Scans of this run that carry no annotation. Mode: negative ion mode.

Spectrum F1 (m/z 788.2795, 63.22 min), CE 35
257.1585 18; 327.2038 22; 421.2852 23; 422.2208 23; 475.1808 19; 492.2205 27; 493.2753 47; 509.1191 56; 510.2344 53; 511.3066 85; 535.3066 20; 543.2030 43; 622.6058 19; 623.4608 21; 709.4707 19; 735.3253 22; 743.0424 18; 743.7035 30; 751.4849 22; 753.6236 30; 769.2596 100; 770.5004 57

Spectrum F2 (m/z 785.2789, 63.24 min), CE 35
257.0827 13; 327.1758 13; 387.2566 12; 421.1925 22; 439.2003 9; 447.1671 22; 457.2496 11; 473.1949 10; 490.4525 16; 491.3260 52; 508.1713 20; 509.3109 100; 533.1207 8; 621.3345 21; 655.3649 12; 707.3329 12; 732.7715 9; 733.4730 20; 741.3292 36; 751.4310 33; 766.3391 14; 767.3737 52

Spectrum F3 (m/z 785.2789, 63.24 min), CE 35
257.0598 15; 421.2152 19; 447.1805 19; 457.3082 9; 473.2250 9; 475.2559 8; 491.1675 59; 492.2400 11; 509.1596 100; 510.2115 16; 533.2467 10; 551.3036 9; 621.3752 15; 655.3327 11; 707.4449 13; 733.3257 20; 741.3427 36; 742.4458 18; 751.3339 29; 752.4387 12; 767.2863 64; 768.4561 30

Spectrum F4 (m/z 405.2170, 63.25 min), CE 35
120.9408 46; 151.0301 18; 163.0720 27; 169.0920 15; 191.2237 29; 205.2540 45; 207.1786 47; 209.0613 47; 233.1000 46; 247.2216 29; 251.1661 27; 274.2990 34; 275.2504 34; 277.2396 20; 317.3554 27; 319.3972 19; 325.2593 33; 341.4090 21; 343.3881 33; 359.3016 28; 361.2932 100; 387.3760 55

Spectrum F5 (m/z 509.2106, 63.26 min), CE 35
155.0974 4; 172.9122 3; 177.0967 4; 200.1334 4; 218.1181 3; 223.2428 3; 224.2797 4; 251.0134 100; 252.1512 50; 291.0991 4; 351.3031 4; 361.2414 5; 372.3746 5; 379.2675 6; 387.3240 4; 404.8604 4; 464.5334 8; 466.2234 4; 474.1503 6; 476.4181 13; 491.3961 7; 492.7158 5

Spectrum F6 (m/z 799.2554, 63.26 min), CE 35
257.0596 6; 345.2722 8; 379.3362 6; 395.2248 5; 413.2549 10; 421.2112 8; 447.2637 18; 457.0624 22; 473.3843 6; 475.3031 12; 490.1209 9; 491.2502 39; 508.2250 11; 509.2141 100; 543.3090 20; 637.4842 10; 749.1763 16; 756.3896 5; 757.3804 9; 767.3312 19; 782.6624 18; 783.4103 52

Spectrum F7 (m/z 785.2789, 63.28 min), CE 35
257.1804 22; 327.2304 13; 421.1846 24; 429.3154 10; 447.2982 20; 457.3383 16; 475.2153 9; 490.1966 19; 491.1649 59; 508.2711 16; 509.2576 100; 533.3865 10; 621.4810 18; 689.4587 11; 707.4478 12; 733.5539 12; 740.4771 11; 741.3977 36; 750.4760 9; 751.4745 27; 766.3858 19; 767.4227 63

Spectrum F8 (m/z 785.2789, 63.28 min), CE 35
257.1773 15; 387.1387 17; 421.3282 18; 447.2017 20; 456.9913 10; 473.2182 13; 475.3550 14; 491.1845 66; 492.3303 12; 509.2022 100; 510.3618 23; 551.2962 11; 621.4116 20; 655.4359 14; 707.2989 12; 733.3394 20; 741.4561 40; 742.4055 19; 751.2395 36; 752.3666 11; 767.3234 71; 768.3120 29

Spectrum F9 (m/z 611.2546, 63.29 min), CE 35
173.0080 3; 256.9948 3; 282.9397 3; 301.2032 6; 308.1663 2; 318.1514 2; 319.2171 6; 335.1147 6; 353.1187 100; 419.3008 2; 456.7646 2; 515.0587 2; 542.9188 2; 558.9365 1; 566.5181 2; 590.8128 1; 591.6765 5; 593.2861 3

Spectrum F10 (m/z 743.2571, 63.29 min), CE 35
233.1545 3; 242.8378 3; 291.2642 10; 325.1471 14; 329.3246 9; 355.1553 5; 363.2896 22; 373.2268 14; 389.2717 12; 406.3582 8; 407.2648 67; 417.2422 4; 433.2185 14; 451.1212 100; 491.1651 2; 525.0426 3; 612.9926 4; 681.4915 4; 699.4674 12; 709.1733 6; 724.4987 7; 725.2604 43

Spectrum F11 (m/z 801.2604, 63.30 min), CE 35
257.1598 8; 326.9626 5; 345.2034 6; 379.2070 9; 403.1794 5; 413.1646 6; 421.2604 11; 447.3591 14; 457.2298 15; 475.0418 7; 490.3150 9; 491.1893 68; 508.1730 14; 509.1713 100; 543.1835 31; 636.5721 5; 671.3687 10; 738.5715 6; 757.3577 8; 767.3856 13; 782.4180 8; 783.3701 46

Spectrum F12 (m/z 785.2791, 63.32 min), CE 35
257.0482 16; 327.1027 10; 421.1842 24; 447.2426 19; 457.2191 10; 465.2777 13; 490.5731 9; 491.2483 56; 492.2306 21; 509.1631 100; 510.1781 33; 621.2375 10; 622.2866 13; 655.2814 9; 733.2590 20; 734.3384 13; 741.2698 29; 742.4183 30; 751.3508 21; 752.3691 24; 767.3099 45; 768.3267 45

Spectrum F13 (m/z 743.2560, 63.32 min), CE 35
233.1298 5; 259.2167 4; 291.2714 8; 311.3284 4; 325.2399 11; 329.1572 7; 355.2647 7; 363.1301 22; 373.1873 7; 389.1557 9; 406.3123 4; 407.3020 62; 417.2457 4; 433.1915 9; 450.2058 7; 451.2352 100; 491.3956 5; 691.2662 5; 699.4461 20; 709.2955 7; 724.7703 5; 725.3818 55

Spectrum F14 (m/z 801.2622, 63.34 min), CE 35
257.2320 4; 291.2090 5; 325.0766 4; 327.0966 4; 381.3278 4; 421.1549 6; 447.2433 11; 457.2804 8; 465.3345 4; 475.3000 5; 489.9943 4; 491.2657 61; 509.0903 100; 525.1256 5; 543.0355 13; 671.3148 5; 704.8001 5; 749.3878 8; 757.6229 7; 767.4219 13; 782.4326 12; 783.3834 33

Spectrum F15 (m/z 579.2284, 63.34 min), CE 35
181.1223 9; 213.1930 10; 257.1348 20; 275.1502 19; 287.0187 8; 291.0770 23; 403.4841 9; 415.1736 14; 429.4088 13; 465.4189 9; 483.2767 8; 499.2911 10; 501.3974 18; 502.5605 4; 515.4861 6; 517.3907 100; 519.2883 8; 533.3804 9; 534.7601 13; 535.4896 5; 545.2515 7; 561.2316 29

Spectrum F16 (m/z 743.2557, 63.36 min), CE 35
233.0462 8; 259.0165 3; 291.2619 8; 325.3438 10; 329.2759 12; 355.3268 7; 363.3040 20; 373.0959 12; 389.1416 18; 407.1077 70; 433.2242 9; 450.2875 11; 451.1916 100; 491.3021 5; 525.1539 3; 613.0972 5; 681.2239 4; 691.3132 5; 699.3292 18; 709.4328 6; 724.1885 6; 725.2291 54

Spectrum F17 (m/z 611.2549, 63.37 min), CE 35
173.0291 4; 257.1277 2; 283.1441 3; 290.7737 1; 301.1730 9; 318.2673 1; 319.1436 5; 334.6628 1; 335.3190 3; 352.2202 7; 353.2411 100; 393.3187 1; 437.4077 2; 497.5789 1; 527.1581 1; 567.5427 2; 593.4440 3

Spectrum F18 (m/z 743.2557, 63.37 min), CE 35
233.0380 9; 258.9603 7; 291.2346 10; 292.2415 9; 330.2164 6; 355.2296 9; 363.2794 23; 364.1215 23; 373.1794 9; 374.2888 7; 389.1240 10; 407.2512 44; 408.2688 30; 433.2676 9; 434.1503 6; 451.1746 100; 452.2292 66; 526.0851 6; 700.4995 13; 710.3433 8; 725.2531 12; 726.3696 64

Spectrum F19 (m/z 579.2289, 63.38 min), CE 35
181.1001 11; 257.1169 30; 275.0756 20; 291.1562 11; 307.0587 9; 391.2270 6; 397.4013 10; 403.3259 7; 415.2950 7; 431.0662 8; 443.4339 7; 449.4023 9; 483.3309 14; 499.2112 10; 501.3582 7; 502.7962 7; 517.3576 100; 527.2008 11; 533.2826 22; 535.3226 49; 543.2720 10; 561.3878 31

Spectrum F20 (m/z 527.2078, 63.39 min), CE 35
168.9938 11; 171.0849 2; 193.0759 1; 197.0023 100; 215.0991 23; 217.0795 3; 338.0717 2; 394.9930 1; 407.1458 1; 421.4066 3; 431.2450 2; 441.2407 2; 455.2228 4; 464.9901 2; 481.4052 2; 492.1313 2; 496.2792 3; 499.2899 2; 505.9876 1; 509.0702 72; 509.7343 12; 511.5135 1

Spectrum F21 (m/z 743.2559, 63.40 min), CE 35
233.0120 6; 291.2374 9; 325.3001 10; 326.3736 6; 329.1484 12; 355.2122 10; 363.1987 15; 364.1365 8; 373.2877 11; 389.0961 9; 390.2941 6; 407.2961 53; 408.2936 18; 434.1632 5; 450.1884 5; 451.2113 100; 452.1608 37; 614.2816 5; 700.3227 10; 710.3257 4; 725.3480 35; 726.4026 39

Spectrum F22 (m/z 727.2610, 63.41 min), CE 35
232.9806 4; 243.0729 4; 329.3968 5; 355.2682 8; 362.4339 3; 363.2202 11; 372.4139 4; 373.3699 8; 389.1627 12; 406.1783 17; 407.2463 100; 433.2187 9; 450.1534 6; 451.2796 24; 485.1824 3; 561.0633 5; 639.4729 3; 665.4612 3; 682.2664 4; 683.2584 22; 708.1973 6; 709.1190 9

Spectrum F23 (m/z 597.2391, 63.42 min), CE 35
180.9747 9; 212.1240 3; 213.2131 7; 257.0693 37; 272.9572 3; 275.1476 75; 289.2768 2; 291.2344 2; 321.3104 100; 419.2786 5; 449.3975 5; 467.2648 4; 474.1708 4; 535.2799 3; 536.1312 4; 541.7296 4; 545.3771 3; 553.0504 14; 561.2977 2; 565.2463 3; 575.9439 3; 579.2341 37

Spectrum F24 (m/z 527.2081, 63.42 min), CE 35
169.1064 4; 196.9542 100; 215.1304 17; 255.2729 2; 301.2939 3; 345.3815 3; 347.1859 2; 358.3963 4; 361.3568 4; 399.2001 2; 429.4501 2; 443.3040 2; 455.2317 2; 458.0094 2; 465.7157 1; 469.3151 2; 475.1017 2; 481.3132 4; 483.0468 5; 491.2986 3; 503.6019 2; 509.2770 75

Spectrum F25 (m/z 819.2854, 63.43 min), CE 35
344.8932 5; 377.2435 6; 411.1369 5; 413.4108 5; 421.3292 6; 445.3830 6; 447.1849 7; 474.5752 5; 475.3775 12; 491.2299 23; 507.1620 7; 508.7207 16; 509.3605 49; 522.1789 7; 523.0780 20; 540.3050 39; 541.3254 100; 543.0827 21; 667.3128 9; 689.3243 5; 800.3775 12; 801.4894 65

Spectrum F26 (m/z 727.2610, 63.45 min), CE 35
233.0354 3; 243.1910 5; 259.1364 4; 329.2657 7; 354.3125 2; 355.2322 6; 363.2357 13; 372.1185 2; 373.1714 13; 389.3011 15; 406.3175 21; 407.2182 100; 433.1535 4; 450.3271 7; 451.2602 21; 485.2432 2; 564.3185 3; 682.4348 9; 683.3130 16; 693.4440 3; 708.1032 5; 709.1488 13

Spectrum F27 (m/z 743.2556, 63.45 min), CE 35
232.9982 8; 325.1977 9; 326.3832 6; 329.1039 14; 355.1360 7; 363.1388 21; 364.1469 9; 373.2700 15; 389.1819 11; 390.1991 6; 407.1954 58; 408.3143 26; 433.2422 7; 451.0887 100; 452.1400 53; 692.1573 6; 699.5468 9; 700.4040 30; 707.9629 5; 710.3854 6; 725.2299 20; 726.3217 49

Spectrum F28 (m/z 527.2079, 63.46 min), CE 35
153.0824 4; 169.1303 9; 171.0168 4; 197.0276 100; 214.9758 26; 219.2490 2; 337.0255 1; 355.3051 5; 425.0602 3; 439.0544 4; 440.5330 2; 453.3724 2; 480.7642 2; 481.3912 1; 483.3826 3; 502.0295 2; 509.2023 95; 518.4931 2

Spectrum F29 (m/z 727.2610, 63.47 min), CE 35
233.1164 4; 243.1982 5; 309.1364 2; 329.2213 6; 355.2650 7; 356.2736 2; 363.1254 14; 373.2048 8; 389.2217 15; 390.3116 2; 407.1696 100; 408.3026 14; 433.2012 6; 451.2107 24; 452.2920 4; 485.1416 4; 597.1738 2; 665.3116 3; 683.2819 21; 684.2632 7; 709.2758 13; 710.1874 6

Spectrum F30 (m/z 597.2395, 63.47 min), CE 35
181.0586 9; 256.1417 3; 257.1926 23; 274.1654 10; 275.0470 58; 283.1201 6; 289.1282 3; 291.2610 4; 307.2394 3; 321.2150 100; 389.2801 10; 419.3882 4; 445.2612 5; 451.3879 3; 467.2923 3; 487.2004 3; 519.0744 3; 534.8748 6; 553.2215 9; 563.3079 4; 565.1270 5; 578.9877 30

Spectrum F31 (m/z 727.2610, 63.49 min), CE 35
233.1253 4; 243.1377 3; 259.1762 3; 277.1337 3; 329.2343 5; 355.3160 6; 362.4046 5; 363.2991 12; 373.2217 10; 388.1952 5; 389.1164 13; 406.1996 21; 407.2424 100; 433.1078 6; 450.1845 4; 451.2235 27; 485.2338 4; 665.1945 3; 682.2591 4; 683.2452 17; 708.3232 4; 709.2739 10

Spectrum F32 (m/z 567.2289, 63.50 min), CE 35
178.9403 2; 181.0757 4; 212.9857 3; 237.0796 2; 256.9986 21; 275.0872 26; 277.0674 8; 291.1817 14; 309.1567 100; 334.8641 2; 357.3049 6; 359.2665 2; 437.2455 5; 470.3997 3; 471.4996 9; 484.7103 2; 489.3517 2; 505.2985 2; 523.0984 6; 530.7895 2; 547.0569 2; 549.2089 15

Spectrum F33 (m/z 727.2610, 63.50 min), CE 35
233.0923 3; 243.1176 4; 259.1791 3; 277.2262 2; 329.2030 6; 355.1276 8; 363.1584 12; 364.2005 3; 373.1284 15; 389.1187 14; 390.0685 3; 407.1682 100; 408.2536 17; 433.0613 5; 451.1965 24; 452.2806 4; 485.0829 3; 665.2803 3; 683.2802 16; 684.3542 9; 709.2217 14; 710.2011 6

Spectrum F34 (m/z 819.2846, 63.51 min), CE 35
256.9856 5; 327.1309 7; 387.2198 4; 421.0711 4; 447.1894 8; 457.3206 8; 475.3074 6; 491.2662 16; 507.3200 6; 508.2037 7; 509.1946 49; 521.9969 4; 523.1384 14; 540.1116 19; 541.2781 100; 543.3072 16; 667.2889 10; 782.8366 5; 783.4985 4; 785.4069 4; 800.5198 15; 801.3281 63

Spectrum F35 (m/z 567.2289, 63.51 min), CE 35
181.0461 8; 213.1311 6; 227.1543 6; 257.2409 26; 258.0381 15; 275.0870 50; 276.0897 13; 291.1763 10; 292.2870 22; 309.2112 96; 310.2546 100; 318.0339 8; 472.2521 9; 479.4084 8; 489.2745 6; 506.3984 7; 522.2275 8; 524.2938 9; 529.8491 7; 532.3476 28; 549.4000 8; 550.3325 50

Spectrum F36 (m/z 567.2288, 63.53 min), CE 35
181.0483 8; 205.0416 1; 213.1050 4; 257.0976 20; 275.1586 28; 277.2714 6; 291.1120 12; 307.1858 2; 309.0935 100; 361.4481 2; 403.2034 2; 425.0168 2; 487.1468 1; 492.8608 2; 504.5289 1; 505.4068 2; 521.5357 4; 523.4053 5; 544.5424 1; 545.7955 2; 548.4514 3; 549.2408 13

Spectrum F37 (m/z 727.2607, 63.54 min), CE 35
233.0821 3; 243.1190 3; 275.1920 2; 311.2679 2; 329.2721 3; 355.2320 5; 363.2074 12; 373.1885 9; 389.1531 13; 390.2089 3; 406.1837 4; 407.2542 100; 408.2071 10; 433.1161 6; 451.1823 26; 452.1592 3; 485.2239 3; 561.2222 2; 683.3062 18; 684.3643 6; 709.2571 14; 710.2559 3

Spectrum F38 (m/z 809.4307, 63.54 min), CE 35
423.3953 3; 439.4756 7; 453.4574 3; 469.5510 4; 471.4564 18; 539.5092 2; 553.6133 6; 567.5165 2; 585.4493 15; 603.5482 19; 629.4741 100; 630.6877 2; 647.4764 1; 747.5368 3; 763.1577 2

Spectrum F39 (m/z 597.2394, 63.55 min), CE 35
243.1605 8; 257.1516 19; 273.1217 6; 275.1172 59; 277.2475 9; 283.2697 7; 321.3058 100; 335.2332 8; 383.1983 8; 389.3508 19; 411.3478 5; 419.2542 20; 451.1998 19; 487.2599 14; 519.3469 14; 535.4293 15; 547.3580 11; 551.5947 6; 553.3879 9; 563.2986 13; 565.2083 10; 579.2824 37

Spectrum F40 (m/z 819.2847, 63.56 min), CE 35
345.2310 3; 361.0897 4; 377.1641 5; 456.4795 4; 457.3026 5; 465.1661 3; 473.2789 3; 475.2893 14; 491.2270 20; 507.1012 9; 509.3327 36; 523.0023 25; 540.1473 12; 541.2414 100; 543.1555 18; 649.1828 5; 667.3212 6; 775.5444 3; 783.1547 6; 784.6086 4; 800.8469 40; 801.5070 44

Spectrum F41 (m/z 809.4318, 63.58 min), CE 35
439.4245 7; 469.4648 3; 471.4843 19; 553.4902 3; 567.5984 1; 585.5103 18; 603.5923 13; 629.5411 100; 630.6649 1; 647.3831 2; 747.5463 5; 765.6069 1; 790.9890 1

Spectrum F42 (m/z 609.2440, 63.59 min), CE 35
241.1897 14; 309.3296 48; 341.6649 14; 371.4106 18; 372.2504 18; 421.3292 23; 435.3241 15; 447.4959 29; 463.4283 71; 478.4258 16; 513.3434 23; 518.2920 14; 540.9088 26; 545.1338 14; 546.8990 23; 565.3155 100; 567.2201 29; 568.1784 21; 586.0077 55; 587.7122 17; 591.1824 64; 591.9003 15

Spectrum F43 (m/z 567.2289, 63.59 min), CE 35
181.1833 7; 213.2646 3; 257.1000 11; 258.1510 8; 275.1097 42; 276.0532 8; 277.1903 3; 278.2903 5; 291.0949 14; 292.2155 4; 308.3411 4; 309.1317 100; 310.1614 67; 362.3791 3; 381.6903 3; 429.6574 3; 448.1217 3; 450.2968 4; 516.3366 3; 546.9882 3; 549.4860 3; 550.2853 18

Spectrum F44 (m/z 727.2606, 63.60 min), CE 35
233.1165 6; 355.2358 8; 356.3000 6; 363.2060 13; 364.1503 6; 373.1244 10; 374.2569 10; 389.2057 15; 390.2127 10; 391.3137 6; 407.1758 100; 408.2363 85; 409.2751 38; 451.3019 24; 452.3328 16; 453.3007 7; 640.4718 6; 684.2792 37; 685.3262 19; 699.2469 6; 710.2203 20; 711.2427 16

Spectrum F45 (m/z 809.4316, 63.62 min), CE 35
423.4159 1; 439.5046 8; 453.4792 2; 469.4368 8; 471.5474 24; 499.3511 1; 553.5612 5; 567.5573 3; 585.5501 18; 603.5483 11; 629.5214 100; 647.5688 2; 747.7112 3; 762.8460 1; 769.3120 2

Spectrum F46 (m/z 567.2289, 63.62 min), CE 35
180.9921 3; 257.1284 20; 258.1738 7; 275.0836 27; 276.1251 13; 309.1450 100; 310.0913 65; 334.1008 2; 339.0949 2; 419.3420 5; 437.3062 4; 438.2802 2; 445.3758 2; 448.1661 3; 472.2234 7; 490.1171 3; 522.1360 3; 523.5068 2; 524.5616 7; 534.3501 4; 549.6118 6; 550.3198 9

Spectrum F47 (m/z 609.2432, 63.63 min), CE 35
237.2695 7; 278.0764 5; 286.3312 7; 314.3524 6; 397.7321 7; 435.2444 28; 455.2246 11; 457.2620 11; 483.2352 5; 493.3835 9; 513.4266 11; 528.9431 10; 533.3487 9; 544.2343 13; 561.5356 11; 563.4276 29; 565.2488 100; 573.3849 10; 577.7380 6; 580.1370 6; 589.4005 21; 590.6503 8

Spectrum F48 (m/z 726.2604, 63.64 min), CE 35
309.2643 7; 328.3116 9; 362.3849 12; 372.3630 14; 388.0978 18; 406.2841 100; 409.1556 11; 432.2245 9; 435.1866 9; 450.1436 32; 527.2387 7; 528.3836 7; 535.3775 8; 545.3334 7; 563.2479 35; 564.3000 18; 664.4635 6; 681.2661 27; 682.3658 58; 693.2878 10; 707.2719 12; 708.2920 14

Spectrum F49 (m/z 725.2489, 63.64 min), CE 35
375.2917 15; 391.1105 10; 405.1594 14; 409.2388 40; 411.1281 18; 427.3648 12; 435.3110 10; 449.3719 14; 485.1848 10; 509.5117 15; 527.2130 26; 535.1703 22; 545.2596 37; 563.3763 81; 589.2737 12; 607.3494 14; 616.8416 8; 625.0276 12; 663.4788 9; 680.3578 14; 681.3152 100; 707.5359 14

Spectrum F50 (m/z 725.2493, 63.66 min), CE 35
391.1477 14; 409.1357 32; 411.2025 12; 427.1746 11; 449.4635 21; 465.3604 8; 493.2003 9; 519.4889 17; 527.1951 39; 529.6077 10; 535.3206 9; 545.2975 18; 562.3752 12; 563.3533 61; 607.3104 9; 621.4385 9; 625.2359 7; 663.0949 11; 679.2936 9; 681.2455 100; 693.4254 9; 707.6506 15

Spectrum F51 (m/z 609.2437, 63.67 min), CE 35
387.3569 16; 403.2901 93; 458.0322 37; 461.4174 17; 464.4208 40; 473.2788 13; 479.4882 34; 513.4739 32; 517.1461 24; 521.5854 15; 522.4611 100; 545.5283 38; 548.5934 51; 563.2314 40; 565.5302 61; 571.2302 19; 573.3937 16; 588.1118 14; 591.4263 88; 595.7022 23; 600.1395 30; 606.8742 23

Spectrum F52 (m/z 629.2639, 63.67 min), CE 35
195.1869 1; 213.2214 1; 256.0034 4; 257.1045 13; 275.2057 43; 289.2292 4; 321.3019 4; 343.1685 2; 353.3387 100; 395.3137 3; 465.2423 4; 482.0916 1; 499.1610 8; 569.3028 1; 579.1661 2; 582.2586 3; 583.1346 3; 585.1053 1; 593.5388 1; 597.3093 6; 610.1501 3; 611.2150 21

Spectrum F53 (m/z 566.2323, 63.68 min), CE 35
181.2082 5; 198.9981 4; 212.0904 14; 216.9457 8; 244.1305 11; 256.1275 5; 274.0300 10; 276.3434 8; 290.1153 14; 308.1639 100; 312.0417 5; 320.3289 7; 333.2341 4; 418.4213 8; 427.3927 8; 470.4603 30; 488.2968 6; 522.1697 5; 530.4733 4; 547.3784 11; 548.4090 15; 551.2393 6

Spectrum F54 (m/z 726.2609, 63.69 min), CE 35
257.8563 7; 349.9775 6; 354.3738 9; 362.2452 9; 372.0497 14; 388.2446 24; 405.0688 17; 406.2421 100; 409.1384 10; 410.2725 9; 450.2310 24; 484.2589 8; 563.3524 31; 564.3162 9; 608.4123 8; 638.5666 9; 663.4648 13; 664.3286 7; 681.3642 32; 682.3195 43; 693.5710 7; 708.3610 26

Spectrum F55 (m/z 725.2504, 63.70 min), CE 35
367.1865 8; 391.2164 7; 405.1880 12; 409.1860 34; 411.2094 10; 449.4784 11; 469.2549 8; 483.3078 9; 527.3120 28; 535.2375 12; 545.2910 12; 547.2986 7; 561.5656 8; 563.3510 84; 589.1483 9; 607.5010 12; 663.3298 12; 679.4070 8; 681.2256 100; 693.6478 10; 701.7578 9; 707.0090 9

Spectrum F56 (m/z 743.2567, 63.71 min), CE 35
233.1612 8; 325.3028 12; 329.3040 8; 355.1429 8; 363.3625 20; 373.3096 12; 389.2403 19; 406.6554 12; 407.2969 42; 413.1455 10; 417.1791 6; 451.1536 44; 525.1086 16; 551.3149 6; 561.9466 6; 569.6636 4; 573.3940 7; 613.3546 7; 655.5169 12; 681.3293 12; 699.3852 100; 725.3489 69

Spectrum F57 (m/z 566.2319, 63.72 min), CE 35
162.9771 12; 204.9232 9; 222.9275 21; 235.0413 9; 255.9850 18; 270.1614 13; 273.9427 12; 308.2091 100; 328.3184 14; 376.1414 12; 434.5150 17; 436.4316 16; 469.0843 17; 469.8065 38; 470.5614 9; 488.4556 11; 492.8049 9; 496.1407 9; 511.9769 10; 522.6783 15; 538.2263 9; 548.3483 14

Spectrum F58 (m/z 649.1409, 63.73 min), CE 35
255.0886 2; 274.1351 2; 281.1121 3; 288.6907 2; 321.2874 3; 333.3377 1; 363.0017 3; 408.4695 2; 445.1260 6; 502.4146 2; 511.4831 9; 529.2991 3; 531.7855 2; 557.2748 7; 558.6794 3; 602.4200 7; 603.4015 11; 605.2833 100; 617.5717 2; 629.3410 2; 630.7656 7; 631.5599 2

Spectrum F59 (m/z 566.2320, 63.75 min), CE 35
180.9805 3; 189.1238 3; 214.0381 3; 234.9764 7; 256.2104 23; 269.2345 4; 271.2269 6; 272.2906 4; 274.1500 40; 276.1614 3; 290.1218 14; 308.2008 100; 336.1402 8; 392.9912 5; 393.6986 13; 436.5266 3; 469.5068 17; 470.3254 23; 519.6671 4; 547.1688 3; 548.3382 36; 549.2173 4

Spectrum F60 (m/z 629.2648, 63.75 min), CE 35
181.0364 3; 211.1376 2; 213.1782 4; 234.9259 2; 256.1203 2; 257.1118 16; 274.0453 2; 275.0706 47; 289.0252 3; 321.3596 5; 323.2040 2; 353.2545 100; 354.3063 4; 449.2063 3; 464.9587 2; 499.2477 4; 533.3245 2; 579.0946 3; 585.5064 3; 597.3804 10; 610.4517 7; 611.2471 17

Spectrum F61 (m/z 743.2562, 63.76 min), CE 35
233.0226 6; 291.1487 8; 311.0894 9; 325.2421 24; 329.1792 8; 355.0628 6; 363.2091 14; 373.3694 15; 407.1531 43; 451.2473 53; 477.4834 5; 523.2140 7; 525.2124 21; 545.3404 5; 613.3866 18; 655.3508 19; 681.1939 10; 691.2176 7; 699.2810 74; 707.2723 8; 709.5143 10; 725.1302 100

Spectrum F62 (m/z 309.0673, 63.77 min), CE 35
128.9928 12; 145.0636 10; 146.9126 1; 160.9050 12; 173.1117 1; 179.0629 7; 181.0214 6; 187.0667 2; 213.1479 6; 215.0412 3; 233.0733 2; 245.0170 1; 257.1005 100; 263.2136 1; 265.0704 3; 275.0893 97; 291.1673 66

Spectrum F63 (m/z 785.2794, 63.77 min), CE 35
257.0783 10; 454.3187 46; 455.2659 10; 490.4382 6; 491.2923 19; 509.1024 52; 511.4286 7; 533.3678 30; 551.4375 11; 567.3039 8; 621.3991 27; 637.2966 8; 655.2899 16; 709.4625 8; 724.4006 6; 733.4062 12; 741.6478 10; 749.3983 8; 750.5309 7; 751.5012 30; 766.7059 20; 767.4166 100

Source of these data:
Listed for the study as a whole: Petroselinum crispum, blank sample
Acquired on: LTQ-FT (Thermo Fisher Scientific)
Sample: treatment: cultivation shelf grown, 15N labeled; organism: Petroselinum crispum; cultivar: Paramount; tissue: root
Study: LC-MS analysis of parsley
